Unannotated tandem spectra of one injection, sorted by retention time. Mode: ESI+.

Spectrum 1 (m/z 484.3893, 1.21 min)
467.3711 (100)
484.3860 (67)
449.3636 (63)
431.3548 (61)
403.3616 (36)
413.3384 (34)
421.3645 (14)
389.3414 (12)
88.1137 (11)
279.2281 (8)
293.2489 (8)
263.2412 (7)
133.0870 (7)
327.1983 (6)

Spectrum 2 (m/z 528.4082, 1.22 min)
511.3947 (100)
493.3851 (51)
475.3793 (43)
457.3570 (31)
279.2294 (26)
387.2711 (15)
379.2747 (15)
429.3580 (12)
349.3067 (11)
229.2084 (11)
227.2002 (10)
228.2036 (8)
395.3421 (7)
475.3568 (7)

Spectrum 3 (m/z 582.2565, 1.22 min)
283.1070 (100)
284.1108 (90)
241.0979 (23)
538.2531 (21)
296.1104 (16)
295.1089 (15)
523.2323 (14)
242.1012 (14)
299.1415 (14)
253.0980 (11)
479.2455 (10)
254.1003 (9)
297.1261 (7)
565.4476 (7)

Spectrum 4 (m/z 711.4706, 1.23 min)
711.4743 (100)
702.9533 (50)
299.1434 (34)
281.2510 (27)
413.3100 (26)
651.1401 (24)
498.1386 (17)
324.2478 (14)
239.1561 (12)
315.2079 (10)
314.2031 (9)
703.4593 (9)
614.4782 (8)
415.3055 (8)

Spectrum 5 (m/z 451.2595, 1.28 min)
451.2574 (100)
179.0491 (11)
434.2112 (10)
434.1898 (7)
121.0987 (7)
434.3424 (6)
162.0199 (5)
434.3582 (3)
416.3213 (3)
398.3343 (3)
155.0688 (2)
59.0632 (2)
162.0290 (2)
346.2404 (2)

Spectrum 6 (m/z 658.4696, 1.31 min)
617.1796 (100)
658.4707 (55)
227.1991 (20)
641.4469 (8)
616.1713 (6)
558.1666 (4)
641.4139 (4)
307.2635 (2)
615.2267 (2)
480.2128 (2)
133.0852 (1)
622.2087 (1)

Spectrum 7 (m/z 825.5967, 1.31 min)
413.3039 (100)
825.6086 (11)
277.2097 (3)
413.2542 (3)
808.8189 (2)
307.2528 (2)
412.0125 (2)
817.0383 (1)

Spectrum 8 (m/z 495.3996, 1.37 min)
435.2846 (100)
459.3791 (18)
454.1613 (14)
436.2650 (9)
374.9416 (8)
477.3110 (7)
184.0750 (7)
441.3848 (6)
460.3557 (6)
345.2679 (5)
477.3861 (5)
478.3399 (3)
477.4143 (3)
472.1801 (3)

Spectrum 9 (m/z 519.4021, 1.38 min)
519.4037 (100)
501.3914 (57)
502.2507 (16)
403.3491 (16)
399.1719 (12)
483.3852 (11)
459.2746 (11)
323.2791 (9)
323.2659 (8)
446.1834 (6)
305.2603 (6)
465.3586 (5)
405.3037 (4)
403.3668 (4)

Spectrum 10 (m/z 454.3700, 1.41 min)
454.3723 (100)
437.3499 (53)
283.1765 (36)
89.0607 (11)
133.0841 (11)
177.1120 (6)
413.2730 (5)
243.2362 (3)
419.3058 (3)
413.2522 (3)
349.3037 (2)
221.1393 (2)
401.3026 (2)
287.2522 (2)

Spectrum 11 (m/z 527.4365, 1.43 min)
527.4329 (100)
59.0634 (31)
228.2019 (28)
227.2000 (14)
510.3935 (9)
510.3708 (8)
474.3503 (7)
219.1682 (7)
456.3848 (4)
327.2047 (3)
177.1140 (2)
287.1888 (2)
177.1300 (2)
122.1010 (1)

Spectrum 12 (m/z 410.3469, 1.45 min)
393.3177 (100)
410.3419 (86)
239.1499 (42)
133.0862 (21)
89.0634 (14)
395.2978 (11)
350.1768 (11)
339.2336 (10)
375.2903 (10)
177.1160 (7)
347.2965 (6)
357.2831 (6)
71.0882 (5)
393.2249 (5)

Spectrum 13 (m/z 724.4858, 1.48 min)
724.4765 (100)
715.9614 (33)
307.2635 (18)
133.0854 (6)
707.4408 (4)
239.1490 (4)
640.9185 (3)
283.1703 (3)
287.1506 (3)
664.1669 (3)
256.1765 (3)
177.1125 (3)
243.1268 (2)
371.2274 (2)

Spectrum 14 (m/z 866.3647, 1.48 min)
866.3611 (100)
638.1545 (71)
656.1671 (29)
594.1665 (11)
521.1383 (5)
498.1421 (1)
612.1738 (1)
616.1551 (1)
550.1719 (1)
579.1428 (1)
616.1995 (1)

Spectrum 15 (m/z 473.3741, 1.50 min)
59.0624 (100)
456.3716 (27)
456.2520 (14)
438.3743 (13)
456.2414 (9)
392.3634 (8)
471.7670 (7)
420.3488 (7)
417.2397 (5)
85.0313 (1)

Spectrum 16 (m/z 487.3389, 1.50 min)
470.3897 (100)
487.3380 (87)
434.3693 (52)
416.3633 (39)
452.3759 (14)
410.3694 (10)
292.2381 (9)
245.1521 (8)
291.2302 (8)
263.1603 (7)
398.3492 (7)
406.3710 (6)
368.3553 (6)
367.1964 (5)

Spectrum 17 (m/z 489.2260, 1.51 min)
489.2249 (100)
283.1104 (63)
432.1978 (39)
105.0685 (35)
472.2755 (34)
239.1593 (31)
241.0991 (25)
256.1161 (25)
284.1188 (21)
383.1479 (20)
369.1542 (20)
416.2183 (18)
119.0818 (17)
119.0550 (15)

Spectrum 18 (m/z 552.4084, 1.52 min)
552.4047 (100)
253.2145 (82)
535.3901 (42)
517.3893 (30)
499.3730 (12)
535.4116 (10)
535.3655 (9)
481.3724 (6)
463.3533 (6)
223.1714 (5)
88.1146 (5)
133.0840 (4)
471.3854 (4)
517.3599 (3)

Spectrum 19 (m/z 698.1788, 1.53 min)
638.1539 (100)
698.1786 (56)
656.1635 (42)
594.1671 (21)
521.1384 (15)
498.1507 (3)
579.1396 (2)
612.1870 (2)
550.1801 (1)
636.1207 (1)

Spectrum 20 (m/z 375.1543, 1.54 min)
375.1515 (100)
157.0999 (64)
173.0583 (49)
283.1070 (48)
142.0758 (34)
256.9665 (29)
225.0858 (19)
59.0638 (17)
293.1850 (12)
216.9493 (10)
129.0921 (9)
274.9748 (9)
241.1031 (8)
173.0719 (7)

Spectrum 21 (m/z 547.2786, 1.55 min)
547.2756 (100)
489.2717 (91)
530.3775 (17)
487.3090 (16)
59.0621 (15)
184.0724 (14)
529.3514 (10)
487.1726 (10)
404.2230 (10)
529.4252 (9)
119.0834 (8)
248.2113 (5)
425.1547 (5)
404.2408 (5)

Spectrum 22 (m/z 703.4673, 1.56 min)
703.4631 (100)
694.9589 (26)
309.2766 (20)
616.1720 (17)
617.1730 (11)
307.2592 (9)
133.0862 (8)
686.4280 (7)
583.2571 (5)
195.1224 (5)
686.4583 (4)
283.1712 (4)
239.1468 (4)
265.2545 (3)

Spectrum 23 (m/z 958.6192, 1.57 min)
958.6225 (100)
950.1125 (13)
309.2792 (9)
616.1766 (3)
630.1868 (2)
133.0863 (2)
950.6027 (2)
941.6061 (1)
177.1105 (1)
221.1362 (1)
551.3065 (1)
327.2015 (1)
955.5444 (1)
941.5543 (1)

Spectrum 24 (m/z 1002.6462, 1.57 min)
1002.6503 (100)
616.1719 (64)
674.2296 (17)
994.1375 (10)
309.2768 (7)
994.1045 (2)
985.6160 (2)
177.1127 (2)
133.0847 (1)
614.2067 (1)
551.3054 (1)
617.1676 (1)
561.3909 (1)
972.1172 (1)

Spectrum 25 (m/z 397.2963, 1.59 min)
107.0856 (100)
59.0616 (98)
263.1289 (96)
135.0822 (87)
133.0628 (80)
207.0996 (77)
271.1575 (71)
173.0421 (56)
256.9624 (52)
131.0827 (49)
380.3109 (42)
397.3003 (32)
59.0792 (25)
379.3275 (21)

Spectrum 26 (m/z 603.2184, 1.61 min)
603.2196 (100)
291.1090 (24)
335.1002 (13)
559.2368 (7)
418.2647 (4)
317.0931 (4)
585.2142 (3)
309.1172 (3)
559.2065 (2)
297.1199 (2)
481.2575 (2)
601.5432 (1)
309.2896 (1)
253.0947 (1)

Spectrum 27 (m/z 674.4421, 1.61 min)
614.1805 (100)
616.1735 (17)
674.4462 (13)
309.2786 (8)
668.7634 (4)
555.1660 (3)
133.0856 (2)
663.0865 (2)
638.1458 (1)
669.1104 (1)

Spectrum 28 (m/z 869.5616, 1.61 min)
869.5672 (100)
861.0543 (17)
585.2606 (14)
584.2610 (13)
307.2628 (11)
616.1703 (9)
583.2512 (5)
133.0857 (2)
861.0110 (2)
772.5312 (2)
351.2904 (2)
614.1628 (2)
591.3647 (1)
589.4246 (1)

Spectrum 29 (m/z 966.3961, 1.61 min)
966.3945 (100)
638.1562 (42)
656.1670 (16)
594.1677 (4)
518.3179 (3)
521.1436 (2)
519.3245 (1)
616.1635 (1)
612.1874 (1)
498.1473 (1)
767.4498 (1)
637.1542 (1)
636.1279 (1)

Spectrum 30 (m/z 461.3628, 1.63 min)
461.3657 (100)
433.1518 (25)
281.1798 (17)
443.3465 (16)
341.2012 (16)
425.3346 (14)
121.0633 (14)
443.3722 (12)
223.0520 (11)
165.0871 (11)
321.0308 (8)
444.3279 (8)
405.1297 (7)
57.0740 (6)

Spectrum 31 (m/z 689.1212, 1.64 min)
689.1201 (100)
309.2780 (51)
683.4452 (31)
133.0859 (18)
503.3019 (11)
677.7755 (11)
177.1109 (9)
616.1733 (8)
683.7787 (7)
89.0624 (5)
459.2820 (5)
310.2823 (4)
525.2047 (4)
476.2985 (3)

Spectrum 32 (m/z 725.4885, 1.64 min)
725.4833 (100)
716.9709 (35)
309.2774 (24)
239.1447 (10)
708.4529 (9)
195.1196 (5)
283.1762 (5)
133.0850 (4)
717.4753 (3)
463.2512 (3)
616.1774 (3)
283.2670 (3)
371.3184 (3)
212.1508 (3)

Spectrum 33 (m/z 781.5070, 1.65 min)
781.5107 (100)
497.3362 (20)
772.9889 (20)
307.2619 (13)
496.3253 (9)
496.3459 (5)
654.1174 (5)
177.1117 (4)
133.0826 (3)
616.1895 (3)
305.2460 (3)
773.5013 (3)
764.4684 (3)
503.3083 (2)

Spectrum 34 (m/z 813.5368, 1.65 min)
813.5405 (100)
805.0317 (19)
309.2823 (11)
283.2574 (6)
485.3011 (6)
796.5093 (6)
239.1486 (4)
804.9913 (4)
283.1735 (3)
195.1214 (3)
485.2819 (3)
375.1989 (3)
133.0849 (2)
261.1107 (2)

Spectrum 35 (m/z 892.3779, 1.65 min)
892.3808 (100)
638.1548 (66)
884.0673 (50)
309.2782 (37)
656.1677 (30)
594.1703 (13)
883.5619 (8)
521.1423 (8)
133.0855 (7)
875.5511 (5)
307.2596 (4)
415.2516 (4)
498.1448 (4)
463.2499 (4)

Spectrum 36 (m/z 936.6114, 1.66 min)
936.6108 (100)
928.1021 (16)
309.2780 (11)
919.5793 (2)
133.0852 (2)
606.2397 (1)
928.5942 (1)
177.1111 (1)
607.2405 (1)
608.2490 (1)
503.3108 (1)
502.3301 (1)
933.6042 (1)
221.1362 (1)

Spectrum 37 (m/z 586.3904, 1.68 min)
586.3890 (100)
309.2782 (46)
580.7201 (44)
299.1341 (15)
133.0848 (14)
300.1414 (12)
551.4611 (11)
569.4685 (8)
503.3044 (8)
575.0526 (7)
526.1834 (7)
298.1346 (7)
89.0605 (7)
581.0521 (6)

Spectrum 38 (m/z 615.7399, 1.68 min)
615.7435 (100)
557.1628 (90)
309.2780 (88)
610.0656 (38)
604.3892 (23)
498.1463 (18)
133.0854 (18)
89.0613 (11)
177.1111 (9)
265.2554 (8)
606.9055 (8)
476.3160 (7)
610.3898 (7)
371.2325 (7)

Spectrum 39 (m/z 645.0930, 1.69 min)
645.0944 (100)
309.2788 (71)
639.4166 (36)
133.0854 (14)
633.7483 (14)
639.7584 (13)
177.1121 (8)
89.0596 (8)
459.2735 (7)
634.0728 (6)
310.2833 (5)
460.2793 (5)
595.3428 (5)
265.2509 (5)

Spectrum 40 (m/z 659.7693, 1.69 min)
659.7681 (100)
309.2809 (72)
654.0951 (43)
133.0861 (17)
648.4128 (12)
650.9241 (10)
642.4188 (8)
651.4310 (8)
177.1109 (7)
648.7687 (5)
195.1230 (5)
89.0608 (5)
642.9235 (4)
310.2813 (4)

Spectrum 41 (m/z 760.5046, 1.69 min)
760.5040 (100)
751.9991 (26)
309.2795 (21)
743.4807 (6)
133.0870 (3)
177.1094 (3)
307.2627 (2)
89.0619 (2)
752.4891 (2)
632.1724 (2)
518.2888 (2)
195.1342 (1)
415.2518 (1)
375.2019 (1)

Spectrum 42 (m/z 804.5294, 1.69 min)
804.5323 (100)
796.0173 (27)
309.2805 (20)
787.5030 (5)
133.0869 (3)
796.5244 (3)
307.2614 (2)
177.1146 (2)
616.1730 (2)
520.3031 (1)
503.2957 (1)
463.2487 (1)
221.1404 (1)
419.2300 (1)

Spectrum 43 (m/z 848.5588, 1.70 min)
848.5602 (100)
840.0465 (21)
309.2793 (19)
831.5357 (3)
788.5051 (2)
133.0858 (2)
519.3182 (2)
520.3289 (2)
177.1125 (2)
840.5468 (2)
544.3238 (2)
327.1999 (1)
518.3191 (1)
845.8316 (1)

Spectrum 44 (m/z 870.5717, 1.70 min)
870.5707 (100)
862.0562 (23)
309.2782 (16)
616.1750 (6)
853.5432 (3)
133.0851 (3)
177.1111 (2)
862.5602 (1)
327.2025 (1)
287.1486 (1)
89.0612 (1)
331.1745 (1)
608.4461 (1)
371.2314 (1)

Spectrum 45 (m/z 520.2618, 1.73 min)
503.2427 (100)
461.2522 (32)
520.2585 (22)
119.0861 (16)
105.0710 (12)
249.1123 (11)
383.1797 (9)
478.2020 (8)
460.1829 (6)
184.0739 (6)
369.1673 (5)
460.2489 (4)
502.3994 (4)
133.0640 (3)

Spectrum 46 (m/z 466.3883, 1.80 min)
413.3405 (100)
449.3600 (98)
431.3464 (94)
466.3845 (61)
403.3550 (45)
389.3396 (20)
279.2332 (17)
119.0858 (7)
395.3286 (7)
387.3167 (7)
236.1490 (7)
333.2719 (7)
385.3497 (7)
319.2646 (7)

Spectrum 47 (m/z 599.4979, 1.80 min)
599.4941 (100)
319.1966 (45)
299.1379 (22)
582.4359 (18)
256.2349 (15)
255.2295 (14)
59.0627 (11)
337.2081 (7)
582.2346 (6)
541.3865 (5)
255.1124 (4)
219.1728 (4)
581.2546 (3)
526.1833 (3)

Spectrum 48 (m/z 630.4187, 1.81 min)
630.4193 (100)
570.1680 (58)
309.2774 (56)
624.7431 (34)
619.0645 (11)
133.0843 (11)
350.2118 (7)
613.5025 (6)
177.1108 (5)
511.1469 (5)
625.0699 (5)
299.2549 (4)
371.2282 (4)
89.0606 (4)

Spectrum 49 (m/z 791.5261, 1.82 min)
791.5223 (100)
783.0188 (36)
592.3515 (23)
309.2772 (22)
591.3519 (16)
133.0862 (14)
177.1127 (10)
283.1748 (8)
283.2597 (6)
89.0611 (6)
327.2029 (6)
487.3108 (6)
195.1194 (5)
239.1497 (5)

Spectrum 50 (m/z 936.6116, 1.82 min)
936.6106 (100)
928.0988 (17)
309.2778 (14)
133.0856 (2)
655.1360 (1)
928.6008 (1)
327.2038 (1)
177.1107 (1)
564.3649 (1)
740.5317 (1)
635.4668 (1)
919.5733 (1)
375.2007 (1)
919.6037 (1)

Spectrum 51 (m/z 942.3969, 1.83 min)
942.3942 (100)
638.1561 (47)
656.1669 (23)
594.1661 (6)
521.1375 (3)
579.1302 (1)
637.1890 (1)
616.1779 (1)
584.2583 (1)
616.1543 (1)
426.3569 (1)
655.1852 (1)

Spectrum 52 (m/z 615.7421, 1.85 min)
416.2557 (100)
415.2534 (71)
309.2791 (62)
615.7481 (55)
133.0860 (49)
610.0643 (37)
557.1605 (36)
177.1112 (25)
89.0608 (17)
598.4589 (15)
604.3942 (12)
221.1391 (8)
134.0901 (8)
498.1523 (7)

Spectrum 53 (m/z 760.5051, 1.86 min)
760.5075 (100)
751.9930 (32)
309.2792 (31)
743.4818 (7)
133.0858 (4)
752.4969 (3)
331.1768 (2)
177.1117 (2)
89.0603 (1)
287.1536 (1)
327.1982 (1)
375.2060 (1)
463.2499 (1)
239.1458 (1)

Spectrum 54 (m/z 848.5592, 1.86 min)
848.5582 (100)
840.0466 (25)
309.2796 (24)
544.3337 (3)
831.5267 (3)
133.0862 (3)
177.1117 (2)
840.5426 (1)
375.2035 (1)
419.2259 (1)
327.2043 (1)
89.0608 (1)
283.1772 (1)
463.2547 (1)

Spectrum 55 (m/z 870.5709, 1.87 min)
870.5709 (100)
862.0550 (23)
309.2779 (17)
590.2656 (5)
589.2598 (3)
853.5428 (2)
133.0860 (2)
177.1123 (1)
283.1728 (1)
862.5530 (1)
353.3039 (1)
419.2255 (1)
463.2572 (1)
89.0593 (1)

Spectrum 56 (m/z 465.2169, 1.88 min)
235.1467 (100)
331.1450 (49)
220.1245 (41)
448.3478 (26)
465.2213 (25)
237.1637 (24)
223.1504 (16)
197.0728 (14)
119.0853 (14)
281.1083 (12)
313.1404 (9)
225.0679 (9)
430.3504 (8)
207.1178 (7)

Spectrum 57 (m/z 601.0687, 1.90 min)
601.0681 (100)
309.2784 (93)
595.3927 (55)
589.7147 (17)
133.0856 (15)
285.1234 (10)
583.2532 (9)
89.0605 (9)
299.1407 (9)
415.2519 (8)
459.2838 (8)
327.2055 (8)
310.2854 (8)
177.1132 (7)

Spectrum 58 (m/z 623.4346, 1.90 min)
343.1934 (100)
605.3944 (8)
507.2416 (7)
564.2831 (5)
563.3871 (4)
324.1303 (3)
184.0721 (3)
563.2610 (2)
563.3582 (2)
522.3660 (2)
233.0814 (2)
342.0970 (1)
310.2823 (1)
606.4910 (1)

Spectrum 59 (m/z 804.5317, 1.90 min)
804.5313 (100)
309.2778 (29)
796.0170 (27)
787.5057 (4)
133.0860 (3)
177.1112 (2)
796.5192 (1)
419.2279 (1)
89.0602 (1)
415.2492 (1)
331.1760 (1)
375.1988 (1)
327.1989 (1)
287.1493 (1)

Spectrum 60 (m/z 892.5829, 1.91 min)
892.5850 (100)
884.0701 (20)
309.2788 (17)
875.5498 (2)
133.0874 (2)
588.2576 (1)
884.5678 (1)
177.1125 (1)
889.7470 (1)
375.1956 (1)
415.2536 (1)
740.5493 (1)
371.2266 (1)
419.2239 (1)

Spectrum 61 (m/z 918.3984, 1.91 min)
918.3956 (100)
638.1564 (58)
656.1669 (24)
594.1639 (8)
521.1356 (3)
616.1848 (2)
915.4595 (1)
579.1523 (1)
614.1938 (1)
616.1614 (1)

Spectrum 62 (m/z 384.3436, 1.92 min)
352.3212 (100)
384.3439 (67)
335.2921 (37)
228.1977 (32)
343.1968 (20)
334.1675 (10)
196.1668 (10)
349.2937 (9)
242.2215 (9)
119.0867 (8)
69.0737 (7)
59.0625 (7)
135.1176 (6)
349.3029 (5)

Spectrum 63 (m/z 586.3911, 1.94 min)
586.3959 (100)
309.2780 (88)
580.7173 (43)
575.0405 (14)
299.1366 (14)
298.1266 (14)
497.4334 (10)
265.2480 (10)
133.0847 (10)
551.4487 (8)
533.4395 (8)
569.4622 (7)
551.4952 (7)
550.4344 (7)

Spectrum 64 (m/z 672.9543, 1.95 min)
672.9561 (100)
664.4420 (51)
309.2788 (45)
655.9308 (15)
310.2803 (14)
133.0855 (8)
177.1123 (6)
663.9602 (5)
89.0622 (4)
532.3258 (4)
663.9348 (4)
548.0199 (3)
239.1488 (3)
131.0699 (3)

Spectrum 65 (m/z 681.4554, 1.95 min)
681.4589 (100)
672.9525 (31)
309.2796 (29)
621.1970 (23)
664.4335 (10)
621.4117 (7)
133.0861 (4)
195.1219 (4)
239.1459 (3)
177.1102 (3)
287.1455 (2)
595.3340 (2)
611.4092 (2)
327.2047 (2)

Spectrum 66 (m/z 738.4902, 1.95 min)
738.4937 (100)
729.9788 (38)
309.2784 (34)
721.4666 (7)
133.0860 (4)
177.1114 (3)
375.2000 (2)
419.2313 (2)
730.4874 (2)
89.0597 (1)
287.1503 (1)
331.1736 (1)
243.1239 (1)
239.1502 (1)

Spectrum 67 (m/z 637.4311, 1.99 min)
637.4331 (100)
628.9185 (48)
309.2791 (43)
620.3967 (17)
195.1223 (9)
177.1128 (6)
184.0696 (5)
133.0849 (4)
577.3540 (4)
419.2265 (4)
137.0650 (3)
287.1422 (3)
151.0994 (3)
265.2540 (3)

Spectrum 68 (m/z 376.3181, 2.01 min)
376.3179 (100)
256.9662 (36)
335.1669 (25)
274.9760 (21)
299.1382 (16)
284.1213 (5)
315.9811 (4)
98.9764 (1)

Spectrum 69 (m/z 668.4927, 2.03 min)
668.4924 (100)
281.2477 (47)
651.3162 (16)
608.3242 (15)
651.4661 (15)
595.2522 (5)
606.2495 (2)
133.0847 (2)
283.1080 (1)
325.2744 (1)
581.2382 (1)
413.3316 (1)
307.2629 (1)
177.1116 (1)

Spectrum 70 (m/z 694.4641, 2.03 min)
694.4672 (100)
309.2780 (45)
685.9559 (37)
579.5323 (7)
677.4390 (7)
133.0858 (4)
529.3299 (3)
634.1738 (3)
177.1104 (3)
331.1776 (2)
375.2028 (2)
243.1204 (2)
590.2638 (2)
265.2527 (2)

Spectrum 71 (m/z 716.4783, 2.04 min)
716.4794 (100)
309.2787 (40)
707.9667 (34)
699.4555 (5)
133.0859 (4)
331.1783 (2)
708.4689 (2)
177.1114 (2)
503.3023 (2)
287.1483 (2)
89.0608 (2)
463.2516 (1)
243.1233 (1)
419.2231 (1)

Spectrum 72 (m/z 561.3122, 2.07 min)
561.3204 (100)
306.2541 (54)
543.4050 (37)
59.0618 (31)
544.3581 (25)
501.1321 (18)
305.2593 (9)
281.1719 (9)
208.1715 (8)
500.1532 (6)
281.2464 (4)
273.1795 (4)
129.0521 (3)

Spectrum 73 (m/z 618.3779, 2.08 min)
618.3763 (100)
88.1122 (26)
559.1657 (12)
500.1561 (2)
531.2746 (2)
558.1754 (1)
616.4111 (1)
616.2244 (1)
545.1619 (1)
119.0848 (1)
263.1172 (1)
309.2770 (1)

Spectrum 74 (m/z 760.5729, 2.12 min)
760.5759 (100)
547.3314 (14)
309.2789 (13)
751.9940 (11)
133.0856 (4)
177.1120 (3)
743.4749 (2)
89.0603 (2)
230.2477 (1)
221.1385 (1)
503.3036 (1)
309.1945 (1)
265.1661 (1)
752.4974 (1)

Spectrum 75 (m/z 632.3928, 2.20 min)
632.3957 (100)
615.5161 (79)
281.2467 (73)
299.2551 (40)
102.1282 (35)
615.1805 (21)
263.2386 (16)
317.2668 (13)
597.5094 (9)
245.2245 (8)
556.1459 (6)
614.1496 (5)
597.4362 (5)
579.4312 (5)

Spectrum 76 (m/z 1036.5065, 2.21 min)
531.2756 (100)
548.2990 (43)
1036.5135 (35)
397.2035 (5)
119.0863 (5)
411.1809 (4)
506.3666 (3)
489.2179 (3)
263.1274 (2)
529.5799 (2)
133.0657 (1)
307.1167 (1)
235.1453 (1)
616.1776 (1)

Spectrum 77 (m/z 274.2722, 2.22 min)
172.9809 (100)
257.2392 (51)
239.1284 (37)
113.9516 (25)
239.2321 (24)
201.0736 (22)
83.0929 (14)
221.1930 (12)
81.0694 (7)
57.0806 (6)

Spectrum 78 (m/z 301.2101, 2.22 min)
301.2108 (100)
255.1152 (31)
284.1137 (21)
180.9792 (14)
225.0796 (13)
242.0990 (11)
240.0902 (9)
256.1109 (8)
227.0792 (7)
241.0960 (6)
256.1208 (6)
226.0674 (6)
212.0951 (6)
211.0872 (5)

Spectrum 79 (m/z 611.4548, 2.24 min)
295.1936 (100)
551.4313 (74)
313.2044 (28)
355.2166 (9)
576.4670 (9)
594.4839 (8)
569.4468 (6)
558.4490 (5)
280.2360 (3)
510.3618 (3)
294.2599 (2)
279.2250 (2)
354.2336 (2)
404.3624 (1)

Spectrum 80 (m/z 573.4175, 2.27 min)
573.4200 (100)
453.1832 (43)
471.1905 (23)
513.3208 (20)
555.4458 (6)
513.2087 (4)
531.3352 (4)
317.1737 (3)
532.1697 (2)
291.1685 (2)
513.1304 (2)
513.2296 (2)
185.0766 (1)
289.1550 (1)

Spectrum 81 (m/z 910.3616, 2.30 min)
910.3615 (100)
654.1229 (33)
672.1321 (19)
893.5880 (3)
610.1558 (2)
654.4756 (2)
653.4568 (2)
307.2628 (2)
616.1841 (1)
654.4298 (1)
654.4513 (1)
893.3549 (1)
652.0491 (1)
690.1382 (1)

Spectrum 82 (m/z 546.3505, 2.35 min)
546.3527 (100)
487.2821 (30)
341.3009 (12)
146.9817 (8)
486.2254 (3)
86.0976 (2)
528.4276 (1)
285.2823 (1)
363.2886 (1)
133.0827 (1)
529.2455 (1)

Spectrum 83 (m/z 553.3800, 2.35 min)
553.3828 (100)
309.2771 (100)
544.8725 (32)
512.1937 (6)
133.0879 (6)
419.1925 (4)
89.0604 (4)
404.2283 (3)
545.3749 (3)
393.2076 (3)
99.0475 (3)
315.6876 (2)
177.1104 (2)
353.3067 (2)

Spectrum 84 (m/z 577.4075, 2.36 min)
577.4132 (100)
321.2100 (59)
309.2804 (48)
568.9033 (18)
339.2173 (17)
532.2787 (17)
133.0849 (7)
541.4767 (6)
559.4681 (5)
265.1603 (4)
519.4146 (3)
309.1947 (3)
375.3649 (3)
121.0925 (3)

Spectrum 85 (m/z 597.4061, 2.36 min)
597.4113 (100)
309.2774 (38)
588.8984 (11)
579.4822 (4)
133.0839 (2)
537.3101 (2)
537.2626 (2)
155.0685 (1)
89.0593 (1)
510.3490 (1)
279.2272 (1)
173.0778 (1)
537.3496 (1)
579.4402 (1)

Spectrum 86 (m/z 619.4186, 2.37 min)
619.4263 (100)
309.2792 (48)
610.9078 (18)
88.1118 (6)
321.2102 (5)
336.1927 (5)
337.1968 (5)
133.0860 (4)
559.3817 (4)
559.3509 (4)
601.4750 (3)
322.2111 (3)
560.1542 (3)
560.1843 (2)

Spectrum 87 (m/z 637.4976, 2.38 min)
637.4981 (100)
321.2101 (58)
577.4495 (40)
339.2212 (12)
381.2376 (4)
595.4721 (2)
295.1953 (1)
381.2104 (1)
184.0736 (1)
313.2033 (1)
380.2372 (1)
355.1036 (1)
355.2606 (1)
320.2090 (1)

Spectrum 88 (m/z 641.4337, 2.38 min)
641.4337 (100)
583.2535 (69)
309.2779 (34)
605.2334 (23)
299.1375 (18)
283.1056 (6)
325.2008 (6)
632.9336 (5)
297.1184 (5)
521.3350 (4)
355.1573 (4)
133.0857 (3)
581.2407 (3)
343.2115 (3)

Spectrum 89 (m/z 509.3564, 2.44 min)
509.3604 (100)
309.2787 (82)
500.8427 (33)
133.0870 (6)
184.0751 (4)
89.0601 (3)
155.0692 (3)
507.7517 (3)
177.1101 (3)
263.1544 (2)
449.2462 (2)
104.1076 (2)
393.2168 (2)
308.2900 (2)

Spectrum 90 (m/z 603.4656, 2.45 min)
321.2109 (100)
603.4651 (77)
339.2193 (16)
291.1100 (13)
335.0985 (5)
559.2271 (4)
585.2114 (3)
309.1110 (2)
515.2292 (2)
483.1809 (1)

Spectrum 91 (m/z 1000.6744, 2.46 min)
1000.6726 (100)
983.6426 (10)
309.2779 (10)
524.3653 (1)

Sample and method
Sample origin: Homo sapiens
Clinical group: Coats disease
Project: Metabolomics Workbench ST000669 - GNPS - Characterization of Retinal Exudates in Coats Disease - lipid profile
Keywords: Metabolomics Workbench, ST000669, MS analysis
Accession: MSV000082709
